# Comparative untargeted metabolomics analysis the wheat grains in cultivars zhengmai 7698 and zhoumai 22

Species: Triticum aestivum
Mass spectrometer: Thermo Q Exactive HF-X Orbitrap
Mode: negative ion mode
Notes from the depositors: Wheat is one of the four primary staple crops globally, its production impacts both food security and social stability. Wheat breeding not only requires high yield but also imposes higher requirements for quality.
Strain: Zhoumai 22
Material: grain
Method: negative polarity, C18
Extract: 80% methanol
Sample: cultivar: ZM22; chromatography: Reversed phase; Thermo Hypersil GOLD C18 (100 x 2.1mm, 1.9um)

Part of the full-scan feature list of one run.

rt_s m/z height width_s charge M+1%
703 304.8937 2.6e6 18 - -
703 304.9304 2.5e6 8 - -
703 174.9406 2.4e6 4 - -
703 304.9411 1.6e6 5 - -
703 674.8048 1.5e6 18 - -
703 744.4915 1.5e6 18 - -
704 304.9058 5.4e6 9 - -
704 741.5278 4.3e6 11 - -
704 855.5040 2.0e6 20 1 52
704 819.5039 1.6e6 12 1 53
705 762.7755 4.3e6 15 - -
705 858.5214 3.8e6 11 1 39
705 438.8647 3.1e6 16 - -
705 506.8512 2.4e6 16 - -
705 461.3277 1.5e6 8 - -
705 769.7957 1.4e6 18 - -
706 963.4779 1.7e6 21 - -
706 634.8214 1.5e6 25 - -
706 857.5193 7.7e6 11 - -
706 435.8755 4.2e6 18 - -
706 694.7878 2.7e6 15 1 23
706 784.7664 2.1e6 14 - -
706 580.8030 2.0e6 10 - -
706 846.7354 1.3e6 9 - -
708 648.7907 3.7e6 11 - -
709 852.7543 1.3e6 14 - -
711 568.8384 1.9e6 6 - -
711 440.8158 1.8e6 8 - -
711 636.8253 1.4e6 6 - -
711 370.8918 9.3e6 6 1 6
711 308.9213 5.7e6 6 - -
711 424.8436 4.4e6 11 - -
711 560.8187 3.3e6 14 1 12
711 438.8793 2.8e6 6 - -
711 500.8488 2.3e6 8 - -
711 260.9022 2.0e6 29 - -
711 628.8066 1.9e6 24 - -
711 508.8039 1.8e6 8 - -
711 622.7898 1.6e6 15 - -
711 426.8395 1.5e6 8 - -
